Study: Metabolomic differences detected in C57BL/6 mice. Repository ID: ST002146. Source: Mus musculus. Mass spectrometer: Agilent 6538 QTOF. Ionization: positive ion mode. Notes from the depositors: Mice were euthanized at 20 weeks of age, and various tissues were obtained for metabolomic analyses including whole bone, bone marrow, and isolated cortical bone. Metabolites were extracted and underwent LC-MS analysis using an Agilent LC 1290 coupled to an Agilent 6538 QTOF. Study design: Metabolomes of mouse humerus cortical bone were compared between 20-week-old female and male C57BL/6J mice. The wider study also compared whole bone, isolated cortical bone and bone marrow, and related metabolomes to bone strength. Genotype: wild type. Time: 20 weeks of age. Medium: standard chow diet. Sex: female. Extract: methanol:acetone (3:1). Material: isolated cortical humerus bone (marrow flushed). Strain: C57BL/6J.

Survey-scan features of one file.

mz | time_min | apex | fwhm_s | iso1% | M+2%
827.691 | 6.54 | 5.5e3 | 5 | - | -
944.556 | 6.54 | 5.1e3 | 10 | 46 | 62
829.703 | 6.54 | 4.8e3 | 10 | 54 | -
972.582 | 6.54 | 3.9e3 | 10 | 59 | 81
953.576 | 6.54 | 3.3e3 | 10 | 83 | -
883.608 | 6.54 | 2.9e3 | 8 | 71 | -
456.822 | 6.54 | 2.8e3 | 15 | - | -
101.114 | 6.54 | 2.8e3 | 23 | - | -
612.596 | 6.54 | 2.6e3 | 8 | - | -
690.421 | 6.54 | 2.2e3 | 10 | - | -
861.667 | 6.54 | 2.1e3 | 5 | - | -
472.777 | 6.54 | 1.9e3 | 8 | - | -
624.376 | 6.54 | 1.9e3 | 5 | - | -
399.847 | 6.56 | 8.9e3 | 8 | 34 | -
893.609 | 6.56 | 8.8e3 | 10 | 49 | -
853.643 | 6.56 | 7.8e3 | 7 | 56 | -
397.326 | 6.56 | 6.8e3 | 10 | 60 | -
425.296 | 6.56 | 6.6e3 | 7 | - | -
418.324 | 6.56 | 6.4e3 | 11 | 59 | -
903.565 | 6.56 | 6.4e3 | 10 | 76 | 98
841.135 | 6.56 | 6.2e3 | 7 | 139 | -
907.576 | 6.56 | 5.3e3 | 8 | 54 | -
895.620 | 6.56 | 5.2e3 | 10 | 50 | 37
891.597 | 6.56 | 4.3e3 | 8 | 67 | -
920.632 | 6.56 | 4.1e3 | 10 | 80 | -
996.569 | 6.56 | 3.9e3 | 8 | - | -
995.562 | 6.56 | 2.8e3 | 11 | - | -
844.651 | 6.56 | 2.5e3 | 5 | - | -
970.557 | 6.56 | 2.5e3 | 11 | - | -
978.591 | 6.56 | 2.4e3 | 12 | - | -
965.531 | 6.56 | 2.3e3 | 10 | - | -
1046.511 | 6.56 | 2.2e3 | 12 | - | -
915.601 | 6.56 | 2.2e3 | 10 | 78 | 95
646.397 | 6.56 | 2.1e3 | 8 | - | -
963.526 | 6.56 | 2.1e3 | 11 | - | -
914.594 | 6.56 | 2.0e3 | 10 | - | -
935.579 | 6.56 | 1.8e3 | 7 | - | -
355.279 | 6.56 | 1.7e3 | 8 | - | -
1026.508 | 6.56 | 1.5e3 | 10 | - | -
849.616 | 6.59 | 1.0e4 | 8 | 61 | -
865.646 | 6.59 | 7.4e3 | 7 | 53 | 60
966.534 | 6.59 | 7.1e3 | 19 | 66 | -
406.334 | 6.59 | 6.3e3 | 10 | 36 | -
821.639 | 6.59 | 5.3e3 | 8 | 61 | -
831.628 | 6.59 | 4.4e3 | 7 | - | -
417.315 | 6.59 | 3.7e3 | 10 | - | -
840.127 | 6.59 | 3.7e3 | 7 | - | -
918.614 | 6.59 | 3.5e3 | 10 | 87 | -
715.566 | 6.59 | 3.5e3 | 10 | 64 | -
901.559 | 6.59 | 3.5e3 | 10 | - | -
969.540 | 6.59 | 3.4e3 | 20 | - | -
419.328 | 6.59 | 3.3e3 | 11 | - | -
805.608 | 6.59 | 3.0e3 | 7 | - | -
687.537 | 6.59 | 2.9e3 | 8 | - | -
442.808 | 6.59 | 2.9e3 | 7 | - | -
951.559 | 6.59 | 2.8e3 | 12 | 89 | -
1020.574 | 6.59 | 2.7e3 | 11 | - | -
673.520 | 6.59 | 2.7e3 | 7 | - | -
156.074 | 6.59 | 2.5e3 | 16 | - | -
932.580 | 6.59 | 2.2e3 | 5 | - | -
1028.514 | 6.59 | 1.9e3 | 12 | - | -
1018.562 | 6.59 | 1.8e3 | 15 | 95 | -
998.566 | 6.59 | 1.8e3 | 11 | - | -
976.575 | 6.59 | 1.7e3 | 8 | - | -
659.505 | 6.59 | 1.7e3 | 7 | - | -
773.643 | 6.61 | 9.9e3 | 8 | 51 | -
421.289 | 6.61 | 5.0e3 | 10 | - | -
149.021 | 6.61 | 4.8e3 | 19 | - | -
392.337 | 6.61 | 4.4e3 | 10 | - | -
992.545 | 6.61 | 3.8e3 | 12 | 48 | -
424.292 | 6.61 | 3.7e3 | 10 | - | -
422.796 | 6.61 | 3.3e3 | 7 | - | -
417.820 | 6.61 | 3.2e3 | 7 | - | -
795.620 | 6.61 | 2.9e3 | 7 | - | -
863.626 | 6.61 | 2.6e3 | 5 | - | -
423.290 | 6.61 | 2.5e3 | 8 | - | -
412.286 | 6.61 | 2.2e3 | 5 | - | -
429.300 | 6.61 | 2.1e3 | 8 | - | -
934.589 | 6.61 | 1.8e3 | 7 | - | -
949.549 | 6.61 | 1.7e3 | 5 | - | -
757.612 | 6.63 | 1.0e4 | 7 | - | -
676.411 | 6.63 | 6.4e3 | 10 | - | -
467.355 | 6.63 | 5.5e3 | 8 | - | -
353.295 | 6.63 | 4.8e3 | 5 | - | -
407.273 | 6.63 | 4.3e3 | 5 | - | -
414.280 | 6.63 | 3.0e3 | 11 | - | -
698.395 | 6.63 | 3.0e3 | 5 | - | -
990.537 | 6.63 | 2.5e3 | 16 | - | -
1014.539 | 6.63 | 2.4e3 | 16 | - | -
441.806 | 6.63 | 2.3e3 | 7 | - | -
751.564 | 6.65 | 6.0e3 | 7 | 51 | -
530.519 | 6.65 | 5.6e3 | 7 | - | -
787.089 | 6.65 | 3.6e3 | 8 | - | -
356.289 | 6.65 | 3.1e3 | 11 | - | -
788.085 | 6.65 | 3.0e3 | 10 | - | -
769.557 | 6.68 | 1.0e4 | 8 | - | -
906.672 | 6.68 | 9.4e3 | 7 | 47 | 38
454.839 | 6.68 | 7.7e3 | 7 | - | -
414.775 | 6.68 | 7.2e3 | 7 | 57 | -
746.045 | 6.68 | 6.7e3 | 5 | 48 | -
622.396 | 6.68 | 5.8e3 | 10 | 39 | -
928.653 | 6.68 | 4.7e3 | 7 | 80 | 66
377.288 | 6.68 | 4.2e3 | 5 | - | -
415.775 | 6.68 | 3.6e3 | 8 | - | -
808.572 | 6.68 | 3.4e3 | 20 | - | -
786.084 | 6.68 | 3.2e3 | 8 | - | -
822.486 | 6.68 | 3.0e3 | 10 | - | -
678.421 | 6.68 | 2.7e3 | 7 | - | -
740.063 | 6.68 | 2.4e3 | 7 | - | -
620.385 | 6.68 | 1.9e3 | 8 | - | -
1066.504 | 6.68 | 1.7e3 | 14 | - | -
774.069 | 6.68 | 1.4e3 | 8 | - | -
265.269 | 6.70 | 1.1e4 | 8 | - | -
447.327 | 6.70 | 1.0e4 | 10 | 29 | -
726.052 | 6.70 | 9.8e3 | 5 | - | -
1068.701 | 6.70 | 9.2e3 | 5 | 60 | -
723.533 | 6.70 | 9.1e3 | 7 | 50 | -
372.238 | 6.70 | 8.9e3 | 8 | 54 | -
739.561 | 6.70 | 8.5e3 | 5 | 58 | -
1407.130 | 6.70 | 7.7e3 | 4 | - | -
745.038 | 6.70 | 6.6e3 | 8 | - | -
994.565 | 6.70 | 6.6e3 | 16 | - | -
714.552 | 6.70 | 6.2e3 | 5 | 84 | -
354.263 | 6.70 | 5.2e3 | 10 | 56 | -
239.234 | 6.70 | 4.7e3 | 12 | - | -
373.239 | 6.70 | 3.2e3 | 11 | - | -
430.302 | 6.70 | 3.2e3 | 15 | - | -
350.288 | 6.70 | 2.7e3 | 7 | - | -
799.480 | 6.70 | 2.7e3 | 5 | - | -
843.463 | 6.70 | 2.3e3 | 7 | - | -
644.382 | 6.70 | 2.1e3 | 5 | - | -
997.570 | 6.70 | 2.0e3 | 18 | - | -
382.752 | 6.70 | 1.7e3 | 10 | - | -
242.126 | 6.72 | 9.2e3 | 11 | - | -
795.463 | 6.72 | 9.2e3 | 8 | 58 | 42
579.838 | 6.72 | 9.0e3 | 5 | - | -
401.762 | 6.72 | 8.5e3 | 11 | - | -
286.117 | 6.72 | 7.5e3 | 7 | - | -
278.074 | 6.72 | 7.1e3 | 23 | - | -
782.559 | 6.72 | 6.7e3 | 19 | - | -
711.534 | 6.72 | 6.6e3 | 7 | - | -
314.150 | 6.72 | 6.3e3 | 12 | - | -
803.487 | 6.72 | 5.6e3 | 11 | 52 | 107
402.257 | 6.72 | 4.9e3 | 7 | - | -
183.052 | 6.72 | 4.7e3 | 10 | - | -
1082.677 | 6.72 | 4.3e3 | 5 | - | -
590.809 | 6.72 | 4.2e3 | 11 | - | -
378.748 | 6.72 | 4.1e3 | 11 | - | -
452.831 | 6.72 | 3.7e3 | 11 | - | -
359.144 | 6.72 | 3.5e3 | 7 | - | -
369.245 | 6.72 | 3.4e3 | 10 | - | -
845.504 | 6.72 | 3.4e3 | 8 | 68 | -
493.244 | 6.72 | 3.1e3 | 7 | - | -
861.527 | 6.72 | 3.0e3 | 10 | - | -
844.490 | 6.72 | 3.0e3 | 7 | - | -
336.274 | 6.72 | 2.9e3 | 5 | - | -
841.468 | 6.72 | 2.9e3 | 8 | - | -
853.421 | 6.72 | 2.7e3 | 10 | - | -
426.193 | 6.72 | 2.4e3 | 5 | - | -
904.651 | 6.72 | 2.2e3 | 11 | - | -
107.947 | 6.72 | 2.1e3 | 14 | - | -
369.740 | 6.72 | 2.1e3 | 8 | - | -
390.143 | 6.72 | 2.0e3 | 8 | - | -
295.045 | 6.72 | 2.0e3 | 10 | - | -
747.594 | 6.75 | 9.8e3 | 7 | 37 | 21
675.534 | 6.75 | 9.5e3 | 7 | 49 | -
400.264 | 6.75 | 6.2e3 | 10 | - | -
968.535 | 6.75 | 6.1e3 | 19 | - | -
293.053 | 6.75 | 5.6e3 | 10 | - | -
396.093 | 6.75 | 5.6e3 | 12 | - | -
205.038 | 6.75 | 5.5e3 | 12 | - | -
630.369 | 6.75 | 3.9e3 | 7 | - | -
264.109 | 6.75 | 3.8e3 | 10 | - | -
384.782 | 6.75 | 3.0e3 | 5 | - | -
126.089 | 6.75 | 2.9e3 | 10 | - | -
664.408 | 6.75 | 2.3e3 | 14 | - | -
970.536 | 6.75 | 2.3e3 | 7 | - | -
764.520 | 6.75 | 1.7e3 | 23 | - | -
221.030 | 6.77 | 7.9e3 | 10 | - | -
388.249 | 6.77 | 3.1e3 | 10 | - | -
595.374 | 6.77 | 2.9e3 | 7 | - | -
887.553 | 6.77 | 2.6e3 | 35 | - | -
650.391 | 6.77 | 2.3e3 | 8 | - | -
460.262 | 6.77 | 1.4e3 | 10 | - | -
792.543 | 6.79 | 4.5e3 | 45 | - | -
324.072 | 6.79 | 3.5e3 | 8 | - | -
107.965 | 6.79 | 3.3e3 | 8 | - | -
628.528 | 6.79 | 2.7e3 | 35 | - | -
101.114 | 6.79 | 2.3e3 | 26 | - | -
602.336 | 6.81 | 7.5e3 | 7 | 36 | -
137.962 | 6.81 | 6.9e3 | 212 | - | -
276.094 | 6.81 | 6.6e3 | 10 | - | -
636.382 | 6.81 | 5.9e3 | 11 | 40 | -
658.362 | 6.81 | 2.7e3 | 8 | - | -
629.540 | 6.81 | 1.8e3 | 25 | - | -
790.547 | 6.84 | 5.7e3 | 49 | - | -
836.532 | 6.84 | 5.1e3 | 35 | - | -
470.812 | 6.84 | 2.2e3 | 7 | - | -
888.556 | 6.84 | 1.7e3 | 41 | - | -
648.273 | 6.86 | 3.5e3 | 10 | - | -
